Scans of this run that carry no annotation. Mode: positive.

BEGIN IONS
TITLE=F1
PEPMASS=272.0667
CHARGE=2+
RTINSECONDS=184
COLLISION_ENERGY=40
191.0388 100
272.0655 98
215.6767 67
182.0337 51
200.0442 43
73.0291 30
263.0600 27
158.9967 25
97.0289 24
170.9966 24
219.0180 22
85.0289 22
98.9757 21
57.0343 20
119.0176 20
203.8844 19
216.8915 18
161.0288 18
188.8963 16
258.9020 16
261.0285 16
110.0603 16
END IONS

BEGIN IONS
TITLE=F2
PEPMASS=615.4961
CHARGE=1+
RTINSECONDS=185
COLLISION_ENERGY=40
615.4952 100
216.8214 79
216.7964 24
300.9698 23
286.7076 10
END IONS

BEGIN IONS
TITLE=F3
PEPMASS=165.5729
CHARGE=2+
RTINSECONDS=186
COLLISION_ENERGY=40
104.9637 100
90.9482 48
122.9740 29
74.9534 28
150.9694 25
118.9429 24
105.9352 24
88.9689 23
132.9584 23
72.9378 22
56.9430 21
177.0482 18
136.9534 16
123.0795 16
123.0443 15
106.9356 12
123.9456 12
103.9400 11
55.9352 11
137.0599 10
86.9532 8
147.0440 8
END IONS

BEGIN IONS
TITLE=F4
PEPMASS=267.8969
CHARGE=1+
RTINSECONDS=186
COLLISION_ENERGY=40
136.0615 100
END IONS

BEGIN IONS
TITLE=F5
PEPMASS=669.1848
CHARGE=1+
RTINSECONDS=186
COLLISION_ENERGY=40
216.1637 100
216.1906 60
669.1862 38
300.9494 31
300.9835 22
546.6523 21
304.6662 17
318.2159 17
533.8227 16
END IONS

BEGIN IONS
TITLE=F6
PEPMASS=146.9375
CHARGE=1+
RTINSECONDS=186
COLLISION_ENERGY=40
64.8985 100
62.3668 92
END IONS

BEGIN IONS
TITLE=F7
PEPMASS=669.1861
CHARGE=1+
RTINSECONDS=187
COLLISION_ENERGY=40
217.0659 100
300.9618 31
669.1788 24
471.6789 14
165.8180 14
458.2126 13
END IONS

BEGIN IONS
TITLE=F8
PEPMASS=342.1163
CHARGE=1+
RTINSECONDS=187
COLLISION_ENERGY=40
342.1173 100
181.0496 41
300.9728 24
215.2722 20
283.2625 20
212.2313 16
105.0112 15
85.0292 14
END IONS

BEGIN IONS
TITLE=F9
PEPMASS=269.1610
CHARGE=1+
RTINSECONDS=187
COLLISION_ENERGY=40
136.0617 100
137.0663 81
110.0716 8
END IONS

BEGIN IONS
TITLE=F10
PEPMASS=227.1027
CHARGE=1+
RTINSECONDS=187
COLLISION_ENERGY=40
183.9121 100
201.9226 57
84.0813 36
55.9351 34
213.9227 14
203.9389 13
219.9338 13
144.9975 13
167.0705 12
130.9815 11
185.0292 8
169.9331 8
209.9290 8
196.9205 7
168.9244 7
185.9283 6
186.9361 6
187.0452 5
86.0604 5
181.9332 4
211.9077 4
177.0550 3
END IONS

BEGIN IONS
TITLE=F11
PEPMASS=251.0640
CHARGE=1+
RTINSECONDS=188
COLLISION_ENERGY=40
136.0618 100
135.0167 10
251.0656 9
162.0774 8
192.0638 6
208.8840 5
219.7592 4
162.9541 4
236.8788 4
117.0547 3
72.9378 3
190.8738 3
167.0866 3
222.9746 3
237.9073 3
188.0574 3
223.0749 3
92.0474 2
84.9599 2
79.0545 2
55.9350 2
208.9576 2
END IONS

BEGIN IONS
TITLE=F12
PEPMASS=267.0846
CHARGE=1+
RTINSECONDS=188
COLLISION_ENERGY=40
136.0615 100
END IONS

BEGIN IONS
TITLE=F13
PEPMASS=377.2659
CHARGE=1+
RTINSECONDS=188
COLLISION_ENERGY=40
215.7982 100
377.2656 59
300.9573 26
62.3852 17
122.4975 10
193.3832 9
90.6261 9
120.6848 9
50.1538 8
END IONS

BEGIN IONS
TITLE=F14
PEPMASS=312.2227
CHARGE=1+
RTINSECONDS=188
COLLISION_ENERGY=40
215.7897 100
312.2229 76
282.0946 57
168.9917 30
113.8703 29
215.7471 26
234.2650 26
269.0675 24
300.9371 23
55.9351 22
END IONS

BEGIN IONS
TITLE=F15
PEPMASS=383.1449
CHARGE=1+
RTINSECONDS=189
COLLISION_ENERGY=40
300.9432 100
203.0807 69
204.0645 66
221.0927 60
175.0878 57
81.0598 53
136.9459 49
90.0702 48
END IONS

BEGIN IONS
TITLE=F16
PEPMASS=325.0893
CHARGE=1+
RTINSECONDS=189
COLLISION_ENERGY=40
325.0905 100
300.9610 18
167.0855 12
195.0809 10
76.9271 10
227.1819 9
76.0027 9
END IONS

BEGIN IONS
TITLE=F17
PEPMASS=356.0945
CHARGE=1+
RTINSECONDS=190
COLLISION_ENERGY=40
356.0948 100
215.5330 34
215.5602 33
300.9644 18
62.3892 8
62.3859 7
306.3383 6
55.1637 6
106.6738 5
80.5081 5
END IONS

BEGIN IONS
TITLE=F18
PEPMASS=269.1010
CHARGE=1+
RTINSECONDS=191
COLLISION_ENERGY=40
136.0617 100
137.0663 81
110.0715 9
216.9563 3
END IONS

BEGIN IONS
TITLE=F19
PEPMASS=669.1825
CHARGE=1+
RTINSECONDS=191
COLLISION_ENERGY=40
669.1855 100
300.9464 98
300.9865 54
506.8393 36
394.3925 35
212.8925 31
126.9640 31
55.0448 29
END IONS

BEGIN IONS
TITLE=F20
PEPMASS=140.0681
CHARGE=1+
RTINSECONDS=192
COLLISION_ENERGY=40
62.3638 100
138.2349 80
99.9093 66
50.6098 62
END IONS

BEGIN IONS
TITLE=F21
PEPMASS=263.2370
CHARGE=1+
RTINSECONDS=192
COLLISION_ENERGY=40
263.2368 100
100.0762 52
81.0704 48
72.9378 46
208.8840 45
95.0859 43
248.8787 42
86.0968 38
58.0658 35
67.0548 34
116.0708 32
245.2279 31
234.9895 29
220.8841 26
248.9677 26
219.8760 26
219.8334 24
90.9483 23
55.9350 22
126.0914 21
191.8823 20
132.9583 19
END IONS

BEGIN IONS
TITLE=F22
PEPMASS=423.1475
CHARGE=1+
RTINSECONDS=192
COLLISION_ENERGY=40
423.1469 100
300.9833 8
300.9427 5
138.8689 3
END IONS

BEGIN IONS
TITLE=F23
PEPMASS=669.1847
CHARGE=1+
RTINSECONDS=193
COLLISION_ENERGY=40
217.2256 100
669.1836 32
300.9497 17
300.9801 15
373.4460 13
END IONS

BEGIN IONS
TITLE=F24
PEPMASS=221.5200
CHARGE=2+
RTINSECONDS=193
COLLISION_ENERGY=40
58.0659 100
104.1073 20
213.8753 15
148.0759 6
160.0756 5
74.0605 4
175.9769 4
55.9351 3
161.9610 3
111.0806 3
300.9779 3
146.0603 3
105.9349 3
59.0691 3
72.9376 3
189.9932 2
121.0643 2
193.1592 2
175.1483 2
162.0554 2
149.9610 2
END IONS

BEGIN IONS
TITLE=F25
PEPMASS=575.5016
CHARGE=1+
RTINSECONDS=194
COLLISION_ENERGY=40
575.5000 100
300.9851 58
300.9414 52
95.0859 33
81.0699 30
67.0550 21
109.1007 18
98.9911 17
347.2555 16
238.8076 16
END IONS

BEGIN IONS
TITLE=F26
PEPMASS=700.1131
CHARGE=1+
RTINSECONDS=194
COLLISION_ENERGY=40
300.9477 100
300.9893 88
428.6621 76
572.8997 71
369.8513 71
57.0567 67
350.0259 67
166.0334 66
452.7025 60
END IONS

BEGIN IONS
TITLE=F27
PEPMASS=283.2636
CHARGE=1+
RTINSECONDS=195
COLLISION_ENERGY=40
152.0568 100
57.0707 7
83.0860 6
268.9253 6
55.0550 5
69.0705 4
97.1014 4
248.2447 4
255.8820 4
135.0301 4
84.9602 3
97.0647 3
90.9069 2
183.9110 2
55.9351 2
71.0859 2
125.0963 2
END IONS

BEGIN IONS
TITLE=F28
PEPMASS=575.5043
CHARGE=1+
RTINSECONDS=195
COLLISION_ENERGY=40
575.5043 100
300.9631 49
67.0549 29
81.0701 24
71.0858 17
END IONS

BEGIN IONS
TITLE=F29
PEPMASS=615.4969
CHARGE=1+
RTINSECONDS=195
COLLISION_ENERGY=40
615.4949 100
300.9701 25
147.9067 11
276.8438 11
240.9722 11
50.9047 10
71.0081 10
END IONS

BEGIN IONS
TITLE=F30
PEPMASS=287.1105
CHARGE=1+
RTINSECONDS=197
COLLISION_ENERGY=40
287.1093 100
216.1033 33
216.1293 20
55.9351 10
81.0339 10
261.8914 9
263.9048 7
87.1081 6
72.0125 5
192.8766 5
257.2425 5
108.0042 5
END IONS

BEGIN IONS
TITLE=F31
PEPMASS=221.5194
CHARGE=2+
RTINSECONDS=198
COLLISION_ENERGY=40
58.0659 100
104.1075 16
148.0758 7
160.0757 6
216.9378 6
74.0607 4
90.9480 4
105.9349 3
121.0647 3
161.9606 3
175.9770 3
72.9376 3
111.0803 3
193.1591 3
55.9350 3
102.9479 3
59.0691 3
149.9611 2
146.0602 2
END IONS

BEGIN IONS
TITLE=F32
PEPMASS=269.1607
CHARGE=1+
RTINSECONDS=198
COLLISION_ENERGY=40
136.0617 100
137.0664 80
110.0714 5
216.8086 3
END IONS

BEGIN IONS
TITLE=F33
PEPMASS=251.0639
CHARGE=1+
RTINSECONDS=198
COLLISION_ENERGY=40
136.0617 100
135.0164 12
251.0658 11
162.0773 9
220.7536 5
208.8836 5
162.9539 4
222.9735 4
72.9376 3
236.8790 3
117.0544 3
192.0649 3
206.9805 3
190.8729 3
188.0572 3
84.9601 2
208.9603 2
END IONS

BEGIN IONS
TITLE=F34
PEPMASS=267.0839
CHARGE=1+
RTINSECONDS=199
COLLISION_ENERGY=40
136.0614 100
END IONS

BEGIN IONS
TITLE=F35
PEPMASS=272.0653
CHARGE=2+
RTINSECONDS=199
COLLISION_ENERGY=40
203.8839 100
216.8914 94
216.5941 85
202.9126 83
221.5426 82
258.9028 79
213.9225 77
183.9133 68
272.0670 67
55.9350 65
156.0419 64
57.0707 59
188.8972 57
253.9537 56
205.8996 55
259.8730 51
230.9073 50
191.0397 49
221.5640 46
221.8936 43
182.0334 39
463.3842 39
END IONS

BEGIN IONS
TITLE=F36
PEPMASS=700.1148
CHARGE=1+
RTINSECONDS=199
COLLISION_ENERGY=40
326.1498 100
471.8586 81
232.1680 78
530.4378 77
366.6987 77
514.1193 73
72.8873 70
156.9743 68
END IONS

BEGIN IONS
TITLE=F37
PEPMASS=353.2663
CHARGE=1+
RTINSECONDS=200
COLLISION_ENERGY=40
213.8743 100
353.2662 22
300.9449 15
300.9850 10
182.9958 7
145.0256 6
END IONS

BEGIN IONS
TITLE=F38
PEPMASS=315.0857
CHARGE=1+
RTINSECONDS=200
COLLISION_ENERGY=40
315.0840 100
300.9643 80
136.0614 27
287.8857 18
181.0872 15
END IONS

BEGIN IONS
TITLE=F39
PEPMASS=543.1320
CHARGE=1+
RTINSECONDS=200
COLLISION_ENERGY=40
543.1311 100
300.9627 49
378.7315 25
85.8722 25
255.1466 24
255.1158 24
187.7924 20
END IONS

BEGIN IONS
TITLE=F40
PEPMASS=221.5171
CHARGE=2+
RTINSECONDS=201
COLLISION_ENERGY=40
58.0658 100
104.1073 16
148.0758 6
160.0755 6
215.8155 5
74.0605 4
55.9349 3
59.0690 3
90.9476 3
175.9768 3
161.9607 3
193.1589 3
215.8413 3
121.0646 3
111.0802 3
86.0965 3
102.9476 2
105.9346 2
189.9920 2
163.9764 2
202.8961 2
72.9375 2
END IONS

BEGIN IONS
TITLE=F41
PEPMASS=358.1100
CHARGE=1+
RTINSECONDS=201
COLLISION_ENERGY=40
358.1109 100
216.8240 55
216.7985 19
86.0968 16
300.9464 15
300.9800 13
324.9883 10
219.0534 9
END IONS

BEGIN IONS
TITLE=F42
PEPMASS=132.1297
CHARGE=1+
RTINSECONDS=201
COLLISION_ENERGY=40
62.3778 100
56.9429 80
72.9379 79
86.4138 58
119.0355 58
50.7538 56
91.7929 53
57.5101 52
END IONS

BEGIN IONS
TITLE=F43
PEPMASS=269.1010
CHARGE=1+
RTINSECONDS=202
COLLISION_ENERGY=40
136.0616 100
137.0663 83
END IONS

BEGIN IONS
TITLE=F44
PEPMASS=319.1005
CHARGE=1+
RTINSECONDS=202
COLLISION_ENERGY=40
221.0193 100
275.1262 41
219.0638 36
142.0161 28
144.0317 23
160.0266 22
204.9878 19
86.0969 17
223.0587 17
215.8605 17
217.0484 15
158.0110 15
188.0215 15
205.0479 13
273.1153 12
178.9724 12
131.0001 11
157.0467 10
161.0350 9
131.9955 9
133.0033 9
163.0017 8
END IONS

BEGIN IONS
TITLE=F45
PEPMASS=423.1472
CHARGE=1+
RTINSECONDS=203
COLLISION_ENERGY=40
423.1471 100
218.9401 12
257.7094 2
71.0130 2
71.9398 2
END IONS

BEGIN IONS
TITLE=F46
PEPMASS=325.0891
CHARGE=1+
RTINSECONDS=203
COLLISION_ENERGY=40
325.0901 100
300.9564 20
233.0607 12
214.0362 9
251.1074 9
133.1012 8
END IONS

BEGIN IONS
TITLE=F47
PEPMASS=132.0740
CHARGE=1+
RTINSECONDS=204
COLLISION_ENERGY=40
55.9351 100
104.9637 55
56.9430 49
97.0741 44
END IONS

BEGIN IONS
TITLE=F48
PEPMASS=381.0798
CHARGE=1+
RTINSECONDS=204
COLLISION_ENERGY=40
381.0796 100
216.2193 83
216.2457 62
300.9482 27
73.0706 16
139.9677 16
77.0828 15
END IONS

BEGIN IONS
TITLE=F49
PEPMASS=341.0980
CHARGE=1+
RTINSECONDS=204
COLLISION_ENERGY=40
341.0974 100
218.1522 97
300.9712 25
184.9247 15
54.9283 12
END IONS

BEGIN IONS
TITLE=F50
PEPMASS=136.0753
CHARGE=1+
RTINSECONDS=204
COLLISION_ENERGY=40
72.9375 100
106.9434 79
90.9479 72
END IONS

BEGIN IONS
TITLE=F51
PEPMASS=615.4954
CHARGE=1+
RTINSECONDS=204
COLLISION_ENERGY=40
615.4943 100
216.5199 49
216.4932 40
300.9649 27
235.5750 10
74.1226 9
68.5714 8
END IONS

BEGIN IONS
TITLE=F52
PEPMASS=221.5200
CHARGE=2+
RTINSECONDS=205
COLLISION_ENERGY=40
58.0658 100
104.1074 16
216.4989 6
74.0607 6
148.0757 6
160.0760 5
175.9768 4
111.0803 3
55.9351 3
90.9478 3
193.1592 3
59.0691 3
161.9614 3
175.1485 3
118.9427 3
146.0595 2
72.9376 2
163.9764 2
193.9872 2
149.9612 2
END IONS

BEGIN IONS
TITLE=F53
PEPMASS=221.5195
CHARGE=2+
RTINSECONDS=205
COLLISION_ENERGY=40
58.0658 100
104.1073 16
217.7675 6
160.0754 6
148.0758 5
74.0606 4
175.9767 4
90.9477 3
121.0648 3
105.9346 3
193.1579 3
111.0802 3
55.9349 2
72.9376 2
149.9610 2
175.1482 2
118.9429 2
END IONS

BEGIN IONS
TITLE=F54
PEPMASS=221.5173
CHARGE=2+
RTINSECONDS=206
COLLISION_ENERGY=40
58.0658 100
104.1073 15
160.0758 7
216.5186 6
148.0757 6
90.9479 5
74.0610 4
111.0807 4
175.9767 4
193.1595 3
59.0690 3
105.9348 3
161.9609 3
202.8960 3
55.9350 3
72.9376 2
149.9607 2
175.1479 2
145.9659 2
86.0968 2
END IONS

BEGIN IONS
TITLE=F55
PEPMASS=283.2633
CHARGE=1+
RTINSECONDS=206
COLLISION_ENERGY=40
152.0567 100
69.0705 5
57.0706 5
268.9261 4
135.0301 4
266.2564 3
81.0703 3
55.0551 3
83.0859 3
97.1018 3
248.2471 2
199.8925 2
END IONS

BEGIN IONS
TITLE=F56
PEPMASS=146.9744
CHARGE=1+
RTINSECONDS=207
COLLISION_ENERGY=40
62.3536 100
109.0260 82
72.9375 75
108.5659 66
79.9285 62
END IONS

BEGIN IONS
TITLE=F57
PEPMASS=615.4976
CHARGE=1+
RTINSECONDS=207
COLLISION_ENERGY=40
615.4946 100
217.1615 94
300.9543 24
217.1871 18
196.1664 15
169.0518 13
518.1644 12
END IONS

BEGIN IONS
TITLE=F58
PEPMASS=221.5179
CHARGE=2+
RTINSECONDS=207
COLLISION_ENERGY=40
58.0658 100
104.1073 14
148.0756 6
160.0759 6
300.9690 5
74.0605 5
90.9478 3
175.9769 3
111.0801 3
193.1588 3
72.9376 3
55.9350 3
62.4560 3
121.0649 2
86.0969 2
161.9612 2
105.9350 2
153.0909 2
118.9428 2
END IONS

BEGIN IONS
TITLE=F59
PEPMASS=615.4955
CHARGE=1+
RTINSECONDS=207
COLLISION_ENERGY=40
215.1095 100
615.4940 78
300.9575 26
233.9650 9
466.9257 9
300.9936 9
191.7924 8
585.5468 8
483.2466 8
53.9243 8
END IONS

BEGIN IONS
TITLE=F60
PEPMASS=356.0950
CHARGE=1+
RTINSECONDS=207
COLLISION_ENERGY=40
356.0951 100
215.9841 50
300.9672 21
216.0095 12
86.0970 11
156.1166 7
196.7643 7
142.0858 6
340.9629 6
50.9365 5
END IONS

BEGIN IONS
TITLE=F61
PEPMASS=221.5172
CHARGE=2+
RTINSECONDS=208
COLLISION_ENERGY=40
58.0658 100
104.1072 14
216.1115 9
160.0754 6
148.0752 5
74.0605 4
175.9768 3
55.9350 3
111.0803 3
90.9478 3
161.9609 3
193.1595 3
175.1484 3
121.0643 3
300.9668 3
174.9005 2
59.0691 2
149.9606 2
118.9422 2
132.9792 2
162.0550 2
192.9115 2
END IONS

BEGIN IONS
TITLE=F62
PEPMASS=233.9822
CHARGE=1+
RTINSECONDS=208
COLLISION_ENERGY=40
188.0216 100
131.0002 73
214.7792 29
206.0322 28
164.9568 22
143.9951 18
159.9906 17
177.9562 13
84.9603 13
186.0064 13
55.9352 11
158.0115 11
174.9909 10
149.0114 9
204.0178 8
86.0971 8
233.9829 8
72.9379 7
105.9801 7
155.9965 7
90.9484 6
146.0109 6
END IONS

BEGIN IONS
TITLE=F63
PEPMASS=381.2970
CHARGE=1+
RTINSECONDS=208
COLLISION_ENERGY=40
214.8445 100
381.2975 31
300.9715 30
86.0973 12
297.8138 9
END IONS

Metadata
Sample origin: Triticum aestivum
MS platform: Thermo Q Exactive HF-X Orbitrap
Material: grain
Strain: Zhoumai 22
Extract: 80% methanol
Method: positive polarity, C18
This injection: chromatography: Reversed phase; Thermo Hypersil GOLD C18 (100 x 2.1mm, 1.9um); cultivar: ZM22
Dataset: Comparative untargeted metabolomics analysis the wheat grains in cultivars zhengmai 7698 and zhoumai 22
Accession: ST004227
